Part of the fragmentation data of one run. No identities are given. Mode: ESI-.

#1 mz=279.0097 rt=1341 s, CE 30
over 50%: m/z 128.0092
5 to 20%: m/z 215.1144 236.9154 243.1100

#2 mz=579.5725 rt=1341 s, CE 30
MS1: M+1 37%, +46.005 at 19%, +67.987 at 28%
over 50%: m/z 59.0127 579.5723
20 to 50%: m/z 91.0209 564.8105
5 to 20%: m/z 100.9486 148.0417 535.5454

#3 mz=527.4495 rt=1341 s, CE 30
over 50%: m/z 91.0210 93.0166 211.9148 435.4207
5 to 20%: m/z 93.0002 126.9895 162.1995 170.0991 211.9046 348.1700 381.3662 417.4099 464.7038 507.4581

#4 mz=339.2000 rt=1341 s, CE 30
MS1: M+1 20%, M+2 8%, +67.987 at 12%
over 50%: m/z 339.1998
up to 5%: m/z 68.9032 86.9058 128.0092 149.8648 149.8717 257.2387

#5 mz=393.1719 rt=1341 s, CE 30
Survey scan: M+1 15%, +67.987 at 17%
over 50%: m/z 325.1844
5 to 20%: m/z 237.7443 325.2064
up to 5%: m/z 113.0032 243.8985 256.0023 257.2847

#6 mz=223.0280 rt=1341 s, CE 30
over 50%: m/z 223.0280
20 to 50%: m/z 210.7784
5 to 20%: m/z 155.0009
up to 5%: m/z 53.9946 86.0004 90.0890 136.1451 139.0063 159.8556 162.8926 210.7681

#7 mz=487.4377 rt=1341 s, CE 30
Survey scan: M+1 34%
over 50%: m/z 210.7713
20 to 50%: m/z 82.0384 210.7532 349.8056 384.9657
5 to 20%: m/z 58.9474 122.1172 378.8760 409.7719

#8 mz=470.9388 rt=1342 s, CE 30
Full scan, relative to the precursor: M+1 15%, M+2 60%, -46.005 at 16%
over 50%: m/z 91.0210 379.3580
5 to 20%: m/z 61.9300 107.8705 112.9846 135.1032 162.2108 194.8769 308.9681

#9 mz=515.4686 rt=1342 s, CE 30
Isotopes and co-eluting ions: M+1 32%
over 50%: m/z 210.9011
20 to 50%: m/z 210.8891
5 to 20%: m/z 74.9423 86.9254 99.8542 106.9521 120.8916 155.1501 192.8199 311.1685 381.3664 444.0757 461.1916 479.9829

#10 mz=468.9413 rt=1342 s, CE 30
over 50%: m/z 59.0127 91.0208
20 to 50%: m/z 90.0281 90.1082 120.8324 137.9998 204.1215 290.1265 297.9665 330.7527 344.2854 453.3755

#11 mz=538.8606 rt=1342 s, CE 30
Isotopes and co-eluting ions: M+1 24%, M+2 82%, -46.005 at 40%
over 50%: m/z 59.0127
20 to 50%: m/z 60.0161 91.0210 368.8266 508.5179
5 to 20%: m/z 74.9211

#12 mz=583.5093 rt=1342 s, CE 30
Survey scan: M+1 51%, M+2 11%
over 50%: m/z 91.0210 93.0166 210.8006
20 to 50%: m/z 133.0679 210.8128 491.4832
5 to 20%: m/z 73.0968 74.9897 93.0003 151.9122 189.2249 256.2893 268.0390 563.5225

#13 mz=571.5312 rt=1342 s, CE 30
over 50%: m/z 210.2356
20 to 50%: m/z 210.2483
5 to 20%: m/z 91.0210 96.0176 168.8526 331.2499 333.8963 344.0477 470.7805 559.0318

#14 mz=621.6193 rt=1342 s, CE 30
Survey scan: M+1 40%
over 50%: m/z 59.0127 210.2254 621.6188
20 to 50%: m/z 91.0210 210.2063 210.2438 372.2396
5 to 20%: m/z 84.8706 87.0456 94.9149 155.0208 253.3073 470.4863 537.4674

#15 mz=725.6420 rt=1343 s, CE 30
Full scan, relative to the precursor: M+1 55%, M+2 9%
over 50%: m/z 210.2434
5 to 20%: m/z 159.1723 171.1938 177.8123 210.2333 261.9799 441.8763 447.8235 539.1977 603.9525 696.4384 709.1984
up to 5%: m/z 64.0794

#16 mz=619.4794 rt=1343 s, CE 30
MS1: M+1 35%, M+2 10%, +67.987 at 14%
over 50%: m/z 77.9068 85.8993 98.8522 491.3854 551.5403

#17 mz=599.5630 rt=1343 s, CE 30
over 50%: m/z 91.0210 226.9339 274.0316 418.2142 504.2596 524.3397

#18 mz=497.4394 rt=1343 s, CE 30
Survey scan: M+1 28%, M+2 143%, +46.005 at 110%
over 50%: m/z 91.0210 481.4078
5 to 20%: m/z 72.9896 82.9499 109.0819 152.0461 183.8297 193.2404 368.9674 375.8810 408.9756

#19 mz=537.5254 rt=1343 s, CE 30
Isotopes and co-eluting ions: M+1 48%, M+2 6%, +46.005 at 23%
over 50%: m/z 59.0127 537.5253
20 to 50%: m/z 507.5139
5 to 20%: m/z 50.9674 56.0418 135.8574 144.8400 160.0546 267.2914 280.0392 289.3084 325.0941 387.0919 491.5184

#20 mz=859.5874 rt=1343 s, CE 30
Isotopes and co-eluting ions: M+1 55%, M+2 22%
over 50%: m/z 100.9325 115.9197 158.9747
5 to 20%: m/z 116.9271 349.4140 368.3171 429.9133 481.6526 483.5327 524.7584 583.4145 745.0117 781.6958 816.8765

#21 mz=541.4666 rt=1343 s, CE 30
over 50%: m/z 91.0210 449.4357
5 to 20%: m/z 56.9997 89.8648 93.0004 93.0166 178.0832 269.0899 521.8922 532.7592

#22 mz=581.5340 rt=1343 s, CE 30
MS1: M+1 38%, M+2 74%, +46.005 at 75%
over 50%: m/z 91.0210 210.9707 565.5013
20 to 50%: m/z 210.9602
5 to 20%: m/z 65.0057 196.0965 353.8433 373.9326 381.3927 437.4818 581.5373

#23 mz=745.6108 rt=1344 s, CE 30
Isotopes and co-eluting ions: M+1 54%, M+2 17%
over 50%: m/z 61.9872 699.6027
20 to 50%: m/z 63.8942 69.8932 96.8558 105.9587 156.9481 183.2306 720.8800

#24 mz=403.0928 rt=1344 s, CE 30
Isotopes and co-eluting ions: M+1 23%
over 50%: m/z 100.9324 115.9197 158.9747
20 to 50%: m/z 86.8785
5 to 20%: m/z 86.9290 198.1682 209.1404 313.0157

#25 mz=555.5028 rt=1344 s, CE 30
over 50%: m/z 555.4977
20 to 50%: m/z 91.0210 93.0167 463.4524
5 to 20%: m/z 133.0683 523.1538 535.4922 537.2055
up to 5%: m/z 106.8511

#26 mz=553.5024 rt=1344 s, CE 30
over 50%: m/z 91.0210 537.4720
5 to 20%: m/z 54.9072 76.9478 372.2739

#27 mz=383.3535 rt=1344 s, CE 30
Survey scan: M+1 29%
over 50%: m/z 59.0127 383.3531
20 to 50%: m/z 325.1846
5 to 20%: m/z 72.9662 73.9988 86.9446 96.0316 132.0996 142.0540 168.0363 337.3500

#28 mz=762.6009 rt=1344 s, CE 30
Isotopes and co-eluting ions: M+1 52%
over 50%: m/z 61.9872

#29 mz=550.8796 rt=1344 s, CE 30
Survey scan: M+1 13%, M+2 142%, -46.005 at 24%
over 50%: m/z 59.0128 382.9578
20 to 50%: m/z 91.0210 161.1786 214.1316 270.9187 273.2105 287.2357 426.8391 442.3739

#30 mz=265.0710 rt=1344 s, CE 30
over 50%: m/z 96.9590 112.9846 128.0088 129.0125
20 to 50%: m/z 121.0885 129.0065

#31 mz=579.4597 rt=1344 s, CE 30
over 50%: m/z 59.0127
20 to 50%: m/z 61.9872 90.9703 91.0210 114.0366 248.2944 299.1497 339.1764 348.6548 359.6910 390.8802 464.8603 535.5472 549.5621

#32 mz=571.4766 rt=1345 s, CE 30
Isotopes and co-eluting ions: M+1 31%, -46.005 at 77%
over 50%: m/z 82.9119 91.0211 118.8736 137.9475 185.0515 197.8901 308.8309 372.0155 475.4684 495.7563 511.4165

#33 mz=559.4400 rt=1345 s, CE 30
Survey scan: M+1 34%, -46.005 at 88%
over 50%: m/z 101.1400 179.8205 325.1957 376.7803 512.7776

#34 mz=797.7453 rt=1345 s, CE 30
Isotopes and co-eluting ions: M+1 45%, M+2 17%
over 50%: m/z 61.9873 95.9969 98.0858 112.9844 132.0884 322.8528 372.9092 693.1072

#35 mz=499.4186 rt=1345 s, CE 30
over 50%: m/z 91.0209 93.0166 407.3888
20 to 50%: m/z 479.4295
5 to 20%: m/z 59.0128 139.8525 193.9782 201.0201 213.7854 225.2022 389.3544 481.3745

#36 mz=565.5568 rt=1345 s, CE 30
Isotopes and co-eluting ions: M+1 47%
over 50%: m/z 59.0128 565.5566
20 to 50%: m/z 535.5449
5 to 20%: m/z 75.9599 83.1106 91.0209

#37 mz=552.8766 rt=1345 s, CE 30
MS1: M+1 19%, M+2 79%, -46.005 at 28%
over 50%: m/z 59.0128 91.0210
20 to 50%: m/z 307.3412 537.4692
5 to 20%: m/z 61.0452 63.0452 109.0730 350.4230 361.0287 402.4883 403.3524 428.3000 522.8234

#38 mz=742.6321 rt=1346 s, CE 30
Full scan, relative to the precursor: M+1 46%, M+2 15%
over 50%: m/z 61.9872
up to 5%: m/z 143.8898 249.1008

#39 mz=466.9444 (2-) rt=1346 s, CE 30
over 50%: m/z 423.4211 437.4378
20 to 50%: m/z 210.8975 214.5677
5 to 20%: m/z 87.0441 149.4971 161.8021 210.9184 214.5787 277.3406 302.5913 391.6031 395.3900 607.8333

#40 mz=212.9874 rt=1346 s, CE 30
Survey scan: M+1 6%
over 50%: m/z 128.0091
5 to 20%: m/z 168.9887 210.8092

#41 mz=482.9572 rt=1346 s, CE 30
over 50%: m/z 210.2677
20 to 50%: m/z 59.0127
5 to 20%: m/z 75.0078 77.1035 85.0283 91.0210 116.9709 150.8940 186.1373 236.2337 341.7788 378.2555

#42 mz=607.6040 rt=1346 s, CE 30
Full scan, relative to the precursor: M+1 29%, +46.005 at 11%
over 50%: m/z 59.0127 212.9586 607.6000
20 to 50%: m/z 577.5919
5 to 20%: m/z 56.0617 170.1320 197.9395 215.7975 255.0249 257.0944 268.0384 469.5429 563.5762

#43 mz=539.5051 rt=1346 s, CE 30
over 50%: m/z 91.0209 523.4543 539.5026
20 to 50%: m/z 503.5412
5 to 20%: m/z 67.0307 313.2717

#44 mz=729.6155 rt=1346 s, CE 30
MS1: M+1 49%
over 50%: m/z 83.1133 122.0063 370.2311 688.2444

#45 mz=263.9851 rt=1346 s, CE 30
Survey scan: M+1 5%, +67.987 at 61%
over 50%: m/z 128.0092
5 to 20%: m/z 61.9872

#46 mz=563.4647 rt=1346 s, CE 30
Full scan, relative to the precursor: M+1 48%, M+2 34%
over 50%: m/z 495.4788
20 to 50%: m/z 59.0128 178.9973 194.8530 207.0649 463.2232

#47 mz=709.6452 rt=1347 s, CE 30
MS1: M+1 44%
over 50%: m/z 50.0711 59.0110 91.0209 343.8935 380.0529

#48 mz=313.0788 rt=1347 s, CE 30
over 50%: m/z 91.0210
20 to 50%: m/z 280.9180
5 to 20%: m/z 59.0128 64.9421 174.1842 254.0436

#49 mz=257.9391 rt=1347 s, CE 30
over 50%: m/z 257.9390
5 to 20%: m/z 128.0091 210.8710
up to 5%: m/z 64.9387 210.8581 223.0589

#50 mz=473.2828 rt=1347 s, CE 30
over 50%: m/z 473.2821
up to 5%: m/z 58.0545 79.0943 124.9391 141.9373 193.2307

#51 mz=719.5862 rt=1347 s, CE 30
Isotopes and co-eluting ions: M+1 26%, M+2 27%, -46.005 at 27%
over 50%: m/z 59.0127 61.9873
20 to 50%: m/z 79.0088 82.0524 123.0858

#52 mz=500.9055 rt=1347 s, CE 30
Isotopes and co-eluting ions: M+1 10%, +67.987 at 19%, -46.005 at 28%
over 50%: m/z 64.8824 72.0404 91.0210 93.0166 167.8586 196.8637 204.1321 233.0103 338.2853 345.8249 377.8920 478.9549 483.3872

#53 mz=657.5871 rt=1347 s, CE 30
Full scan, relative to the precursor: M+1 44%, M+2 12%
over 50%: m/z 91.0211 112.9846 219.7550 256.7189 340.4204 371.4332 383.2934 409.6577 516.0662 576.1867

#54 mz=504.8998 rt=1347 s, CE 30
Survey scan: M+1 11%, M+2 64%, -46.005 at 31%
over 50%: m/z 90.1132 99.9138 108.0631 110.0577 117.8975 117.9582 119.1250 149.1310 168.9862 218.0171 227.8614 343.1874 383.9751 461.4709

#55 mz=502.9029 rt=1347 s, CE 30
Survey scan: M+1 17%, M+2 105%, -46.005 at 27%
over 50%: m/z 65.9431 70.0604 124.1085 126.8346 183.9992 186.1110 400.1040

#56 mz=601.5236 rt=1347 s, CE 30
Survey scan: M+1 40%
over 50%: m/z 210.2878 210.3008
20 to 50%: m/z 302.6065
5 to 20%: m/z 52.2219 52.3339 59.4319 65.5194 72.2038 77.8104 102.5899 178.4613 271.4257 303.6672 576.8230

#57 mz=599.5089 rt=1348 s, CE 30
over 50%: m/z 70.9913 91.0211 110.9187 113.8867 154.8747 288.8290 296.3086

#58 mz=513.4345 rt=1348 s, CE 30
over 50%: m/z 91.0210 421.4055
5 to 20%: m/z 71.0889 87.9639 93.0168 114.0175 118.0898 166.9210 192.9699 369.0475 381.2185 417.2515 427.8708

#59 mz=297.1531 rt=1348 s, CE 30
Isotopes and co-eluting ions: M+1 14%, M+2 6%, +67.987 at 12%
over 50%: m/z 297.1529
5 to 20%: m/z 211.0050
up to 5%: m/z 69.0498 92.9270 102.9557 112.0422 165.9002 276.9544

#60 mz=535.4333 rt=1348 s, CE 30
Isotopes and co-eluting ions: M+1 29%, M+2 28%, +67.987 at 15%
over 50%: m/z 467.4453
20 to 50%: m/z 59.0127 232.0947 251.7532 263.2208 278.0789 410.2667 459.3561
5 to 20%: m/z 354.4049

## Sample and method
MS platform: Thermo Q Exactive HF-X Orbitrap
Sample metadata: run type: pooled QC; method: reversed phase C30, polarity switching; sample source: Plasma VLDL Fraction; chromatography: Reversed phase; Thermo Accucore C30 (150 x 2.1 mm, 2.6 µm); material: Blood (plasma); sec fraction: QC Pool
Project: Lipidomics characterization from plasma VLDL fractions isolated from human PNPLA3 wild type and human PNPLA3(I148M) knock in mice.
